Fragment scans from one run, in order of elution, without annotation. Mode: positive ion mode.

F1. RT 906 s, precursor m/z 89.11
mz	72.0805	72.0445	55.0543
RelativeIntensity	100	16	11

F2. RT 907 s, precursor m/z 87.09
mz	70.0650	87.0919	53.0389
RelativeIntensity	100	13	7

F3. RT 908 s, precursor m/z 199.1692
mz	69.0700	111.1164	55.0544	53.0028
RelativeIntensity	100	76	15	9

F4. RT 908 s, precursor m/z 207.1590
mz	89.0595	57.0701	133.0859	55.0547	101.0965	145.1223	187.8661	151.0960	147.9469	124.0881
RelativeIntensity	100	36	21	21	10	6	6	6	5	5

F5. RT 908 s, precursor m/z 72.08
mz	72.0806	55.0545	57.0574	52.4561	59.7642	66.7343	59.1472	54.5319
RelativeIntensity	100	23	13	2	2	2	2	2

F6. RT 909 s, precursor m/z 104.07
mz	62.0602	58.0656	87.0550	89.0214
RelativeIntensity	100	53	31	8

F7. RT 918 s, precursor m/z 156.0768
mz	110.0718	83.0600	95.0601	156.0779	93.0445
RelativeIntensity	100	30	14	12	6

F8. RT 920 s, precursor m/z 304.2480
mz	111.1164	69.0700	199.1684	55.0545	53.0024
RelativeIntensity	100	76	14	10	5

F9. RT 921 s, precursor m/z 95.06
mz	95.0603	53.9978	54.0338	68.0496	87.0210
RelativeIntensity	100	84	34	28	6

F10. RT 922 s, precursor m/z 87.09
mz	70.0650	87.0919	53.0389	58.0651
RelativeIntensity	100	17	13	4

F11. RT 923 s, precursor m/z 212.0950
mz	212.0959	58.0653	72.0806	123.0110	90.0914	168.0681	88.0754	59.0494	70.0649	53.0023
RelativeIntensity	100	17	13	11	9	4	4	2	2	2

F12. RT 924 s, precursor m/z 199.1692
mz	69.0700	111.1165	55.0544	53.0025	83.0852
RelativeIntensity	100	69	17	10	5

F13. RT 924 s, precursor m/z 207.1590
mz	89.0597	57.0701	133.0860	151.0960	55.0543	101.0965	145.1223	107.0710	133.8552	185.1054
RelativeIntensity	100	34	22	19	12	11	6	5	5	4

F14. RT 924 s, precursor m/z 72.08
mz	72.0811	55.0547	57.0574	69.7810	63.8484	53.7517
RelativeIntensity	100	24	14	2	2	2

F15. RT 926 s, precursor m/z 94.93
mz	53.9978	94.9294	54.0344	68.0497	70.9805
RelativeIntensity	100	100	55	12	4

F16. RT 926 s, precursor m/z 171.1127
mz	125.1076	171.1134	72.0446	89.0707	108.0805	55.0543	57.0574	84.0810
RelativeIntensity	100	73	33	15	13	11	9	4

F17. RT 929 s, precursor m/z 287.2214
mz	111.1165	69.0701	55.0543	53.0023	257.7482
RelativeIntensity	100	94	17	5	4

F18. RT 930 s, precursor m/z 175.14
mz	70.0650	116.0710	60.0810
RelativeIntensity	100	36	15

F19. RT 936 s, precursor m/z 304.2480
mz	111.1163	69.0699	55.0547	199.1681	53.0027	83.0858
RelativeIntensity	100	71	11	10	5	3

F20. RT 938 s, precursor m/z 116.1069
mz	116.1067	58.0656	59.0732	70.0649
RelativeIntensity	100	43	19	2

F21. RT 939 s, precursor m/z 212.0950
mz	212.0959	58.0652	123.0109	72.0806	90.0915	168.0678	88.0755	59.0495	53.0023	141.0210	70.0649
RelativeIntensity	100	13	12	11	7	4	4	3	2	1	1

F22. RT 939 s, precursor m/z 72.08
mz	72.0810	55.0544	57.0574	66.7420	50.0000	68.7471	61.0329	55.7517	61.5303	55.3824	50.1866	51.0325
RelativeIntensity	100	27	16	3	2	2	2	2	2	2	2	2

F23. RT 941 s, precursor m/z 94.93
mz	94.9293	53.9978	54.0343	68.0497
RelativeIntensity	100	81	41	22

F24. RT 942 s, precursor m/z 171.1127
mz	125.1076	171.1133	72.0446	89.0707	108.0804	57.0573	55.0543	84.0809	83.0851
RelativeIntensity	100	58	25	11	11	10	8	7	3

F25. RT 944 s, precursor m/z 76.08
mz	58.0656	59.0732
RelativeIntensity	100	60

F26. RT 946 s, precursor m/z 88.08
mz	70.0650	71.0492	60.0810
RelativeIntensity	100	4	3

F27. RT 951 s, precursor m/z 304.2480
mz	111.1164	69.0700	199.1684	55.0544	53.0025
RelativeIntensity	100	72	13	12	6

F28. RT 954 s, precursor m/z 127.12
mz	84.0810	127.1227	55.0543	58.0655	65.9648
RelativeIntensity	100	71	12	7	4

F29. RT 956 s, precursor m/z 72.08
mz	72.0810	55.0547	57.0574
RelativeIntensity	100	24	12

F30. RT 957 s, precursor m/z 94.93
mz	53.9977	54.0342	94.9301	68.0497	56.9113
RelativeIntensity	100	47	38	25	5

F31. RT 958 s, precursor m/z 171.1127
mz	125.1076	171.1131	72.0445	89.0707	84.0810	55.0547	57.0574	108.0805
RelativeIntensity	100	82	24	12	10	10	8	4

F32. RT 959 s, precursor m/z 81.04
mz	54.0343	53.9977	63.9254
RelativeIntensity	100	17	5

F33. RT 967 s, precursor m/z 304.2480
mz	111.1165	69.0701	55.0544	199.1682	53.0025
RelativeIntensity	100	74	14	11	6

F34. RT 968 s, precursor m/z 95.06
mz	53.9978	95.0602	54.0342	68.0497
RelativeIntensity	100	96	38	9

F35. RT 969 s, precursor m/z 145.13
mz	121.9655	62.9290	103.9552
RelativeIntensity	100	87	6

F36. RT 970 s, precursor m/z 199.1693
mz	69.0700	111.1164	55.0544	53.0027
RelativeIntensity	100	63	14	6

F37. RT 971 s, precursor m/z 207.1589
mz	89.0596	57.0701	101.0965	55.0547	107.0699	151.0977	142.0433	73.0650
RelativeIntensity	100	34	18	10	7	6	6	4

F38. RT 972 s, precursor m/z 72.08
mz	72.0811	55.0547	57.0574	56.0498	70.0588	52.9259
RelativeIntensity	100	31	16	4	3	2

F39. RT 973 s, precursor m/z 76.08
mz	58.0656	59.0732
RelativeIntensity	100	52

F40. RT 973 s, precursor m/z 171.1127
mz	125.1076	171.1133	72.0446	89.0708	84.0810	57.0574	108.0805	55.0543	83.0851	154.0868
RelativeIntensity	100	84	26	15	14	13	11	10	4	3

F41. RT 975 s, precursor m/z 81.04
mz	54.0344	53.9977	68.0454
RelativeIntensity	100	26	6

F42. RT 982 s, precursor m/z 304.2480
mz	111.1164	69.0700	199.1685	55.0544	53.0025	83.0851
RelativeIntensity	100	76	13	11	5	4

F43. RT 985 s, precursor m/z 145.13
mz	62.9293	121.9654	103.9552	86.0960
RelativeIntensity	100	97	6	3

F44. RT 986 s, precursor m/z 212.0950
mz	212.0958	58.0652	123.0108	72.0806	90.0914	168.0678	88.0753	59.0495	53.0023	70.0649	141.0210
RelativeIntensity	100	17	13	11	10	4	4	4	2	1	1

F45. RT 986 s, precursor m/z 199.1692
mz	69.0700	111.1164	55.0547	53.0027	83.0858
RelativeIntensity	100	75	16	11	3

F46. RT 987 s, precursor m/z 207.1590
mz	89.0598	55.0543	57.0701	133.0859	151.0960	101.0955	73.0644	171.0393	86.1082	107.0689
RelativeIntensity	100	23	22	21	11	8	6	6	6	5

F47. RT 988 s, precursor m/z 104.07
mz	60.0810	58.0656	104.0701
RelativeIntensity	100	87	18

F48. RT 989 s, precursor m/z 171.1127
mz	125.1076	171.1132	72.0446	108.0805	89.0707	57.0574	84.0810	55.0547	83.0858	111.0909	126.0917
RelativeIntensity	100	71	25	12	10	8	8	5	5	4	3

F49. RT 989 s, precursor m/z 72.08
mz	72.0805	55.0544	57.0574	51.7054	61.4516
RelativeIntensity	100	23	12	2	2

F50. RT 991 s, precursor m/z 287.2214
mz	111.1165	69.0701	55.0547	53.0027	106.9176	68.8874
RelativeIntensity	100	92	16	9	3	3

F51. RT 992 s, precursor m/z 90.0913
mz	72.0811	90.0913	70.0652
RelativeIntensity	100	45	10

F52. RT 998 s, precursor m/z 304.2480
mz	111.1163	69.0700	199.1683	55.0548	53.0027
RelativeIntensity	100	78	13	12	5

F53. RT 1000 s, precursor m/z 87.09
mz	70.0650	87.0919	53.0389
RelativeIntensity	100	17	15

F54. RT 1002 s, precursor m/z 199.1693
mz	69.0700	111.1164	55.0544	53.0023
RelativeIntensity	100	69	15	10

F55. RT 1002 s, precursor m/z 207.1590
mz	89.0594	57.0700	133.0858	151.0959	101.0964	55.0547	133.0334	195.0507	58.9269	57.0725
RelativeIntensity	100	33	29	9	9	8	5	5	5	5

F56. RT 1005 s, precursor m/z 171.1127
mz	125.1076	171.1131	72.0444	89.0707	57.0573	55.0547	84.0809	108.0804	111.0919	83.0851
RelativeIntensity	100	91	23	13	10	10	10	9	3	3

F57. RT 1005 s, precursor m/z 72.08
mz	72.0810	55.0547	57.0578	59.0313	60.4827	50.7419	55.9286	54.4990
RelativeIntensity	100	26	12	2	2	1	1	1

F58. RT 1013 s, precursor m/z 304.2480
mz	111.1165	69.0701	199.1687	55.0544	53.0025
RelativeIntensity	100	68	13	11	5

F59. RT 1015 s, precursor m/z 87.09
mz	70.0650	87.0919	53.0389	58.0651
RelativeIntensity	100	16	13	4

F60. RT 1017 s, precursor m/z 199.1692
mz	69.0700	111.1163	55.0547	53.0023	83.0851
RelativeIntensity	100	62	20	10	5

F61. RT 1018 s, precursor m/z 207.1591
mz	89.0597	57.0701	55.0543	101.0965	133.0859	151.0960	84.8682
RelativeIntensity	100	34	18	10	9	9	4

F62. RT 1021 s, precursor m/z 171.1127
mz	125.1077	171.1134	72.0446	89.0707	108.0805	57.0574	55.0543	84.0810
RelativeIntensity	100	72	27	12	11	11	10	10

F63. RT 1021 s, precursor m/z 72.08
mz	72.0810	55.0547	57.0578	56.0872	54.8299	65.4310
RelativeIntensity	100	23	18	2	2	2

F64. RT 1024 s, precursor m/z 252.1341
mz	84.0810	130.0855	98.9840	252.1349	56.0498	67.0544	123.0548
RelativeIntensity	100	40	32	10	4	4	3

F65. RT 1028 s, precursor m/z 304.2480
mz	111.1164	69.0700	199.1686	55.0544	53.0024	83.0851
RelativeIntensity	100	78	11	11	6	3

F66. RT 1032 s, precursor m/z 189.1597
mz	84.0810	189.1592	130.0866	60.0810	62.9819	58.0655	67.0544
RelativeIntensity	100	66	36	10	7	7	4

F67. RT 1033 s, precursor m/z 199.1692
mz	69.0701	111.1165	55.0544	53.0025
RelativeIntensity	100	79	17	9

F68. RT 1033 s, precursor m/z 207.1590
mz	89.0596	57.0701	55.0543	133.0859	101.0965	151.0959	107.0699	112.9440
RelativeIntensity	100	26	20	16	10	8	4	4

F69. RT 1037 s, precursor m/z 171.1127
mz	125.1076	171.1134	72.0445	57.0574	108.0805	55.0547	89.0707	84.0810	154.0849	83.0851
RelativeIntensity	100	73	22	11	10	9	9	3	3	3

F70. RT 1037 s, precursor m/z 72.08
mz	72.0810	55.0544	57.0574	67.0648
RelativeIntensity	100	28	14	2

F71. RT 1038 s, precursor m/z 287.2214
mz	111.1164	69.0701	55.0543	53.0023	83.9313	133.9169
RelativeIntensity	100	99	13	7	3	3

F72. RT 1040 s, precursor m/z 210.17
mz	59.0494	128.9527	117.0902	193.1426
RelativeIntensity	100	37	22	13

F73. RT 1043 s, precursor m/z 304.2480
mz	111.1163	69.0700	199.1683	55.0547	53.0027
RelativeIntensity	100	81	13	12	6

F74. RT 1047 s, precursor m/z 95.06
mz	95.0601	53.9978	54.0342	88.9632	68.0497
RelativeIntensity	100	68	24	6	6

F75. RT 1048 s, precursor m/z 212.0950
mz	212.0959	58.0652	123.0110	72.0806	90.0914	168.0685	88.0755	59.0494	70.0649	86.0960	53.0023	141.0210	166.0527
RelativeIntensity	100	15	14	12	9	4	4	2	1	1	1	1	1

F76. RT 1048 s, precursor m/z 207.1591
mz	89.0596	57.0701	101.0964	55.0543	151.0959	133.0858	58.9552	68.9069	68.9666
RelativeIntensity	100	40	22	9	7	7	5	4	4

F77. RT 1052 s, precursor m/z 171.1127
mz	125.1077	171.1133	72.0446	108.0805	57.0574	89.0708	84.0810	55.0543
RelativeIntensity	100	81	26	13	12	10	9	4

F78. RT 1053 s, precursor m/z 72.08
mz	72.0810	55.0544	57.0574	53.0389	53.4950
RelativeIntensity	100	28	15	2	2

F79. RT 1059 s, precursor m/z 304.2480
mz	111.1164	69.0700	55.0544	199.1684	53.0024	83.0851
RelativeIntensity	100	74	12	11	5	3

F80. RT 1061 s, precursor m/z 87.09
mz	70.0649	87.0919	53.0389	58.0651	63.0127
RelativeIntensity	100	17	15	5	4

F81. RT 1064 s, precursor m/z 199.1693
mz	69.0701	111.1165	55.0544	53.0025	158.1549
RelativeIntensity	100	74	17	10	3

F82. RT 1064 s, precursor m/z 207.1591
mz	89.0597	57.0700	133.0859	101.0964	151.0959	55.0547	107.0698	198.0431	66.9701
RelativeIntensity	100	30	18	11	8	7	5	5	4

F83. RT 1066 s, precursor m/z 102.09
mz	102.0910	58.0652	61.0398
RelativeIntensity	100	69	7

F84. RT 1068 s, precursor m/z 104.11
mz	104.1065	58.0652	60.0810	62.9819
RelativeIntensity	100	44	30	4

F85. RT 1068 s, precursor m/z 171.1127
mz	125.1077	171.1133	72.0445	108.0805	89.0708	57.0578	84.0810	55.0543	83.0859
RelativeIntensity	100	71	25	12	10	10	10	5	3

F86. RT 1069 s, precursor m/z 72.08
mz	72.0810	55.0547	57.0574	64.4257	50.8037
RelativeIntensity	100	26	14	2	2

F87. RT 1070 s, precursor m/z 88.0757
mz	88.0754	70.0650	71.0492	71.0685
RelativeIntensity	100	46	2	2

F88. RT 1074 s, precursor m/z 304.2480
mz	111.1164	69.0700	199.1685	55.0544	53.0024
RelativeIntensity	100	79	12	11	6

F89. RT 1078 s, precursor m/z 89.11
mz	72.0806	72.0446	55.0545	57.0573
RelativeIntensity	100	17	15	3

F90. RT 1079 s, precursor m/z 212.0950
mz	212.0959	58.0653	123.0109	72.0807	90.0914	168.0681	88.0755	59.0494	53.0023
RelativeIntensity	100	14	13	11	8	4	3	3	2

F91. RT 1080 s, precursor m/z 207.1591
mz	89.0595	57.0701	101.0954	151.0958	133.0858	55.0547	83.0851	125.8582	59.0911	50.0745
RelativeIntensity	100	37	20	11	9	9	7	5	4	4

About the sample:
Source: Homo sapiens
MS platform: Q Exactive
Study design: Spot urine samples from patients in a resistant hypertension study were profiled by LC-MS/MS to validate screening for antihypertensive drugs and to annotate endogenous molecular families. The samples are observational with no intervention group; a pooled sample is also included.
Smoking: NonSmoker
Method: pHILIC, Q Exactive, positive mode MS/MS
Extract: chloroform/methanol/water (1:3:1)
Material: urine
Clinical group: resistant hypertension patients
Title: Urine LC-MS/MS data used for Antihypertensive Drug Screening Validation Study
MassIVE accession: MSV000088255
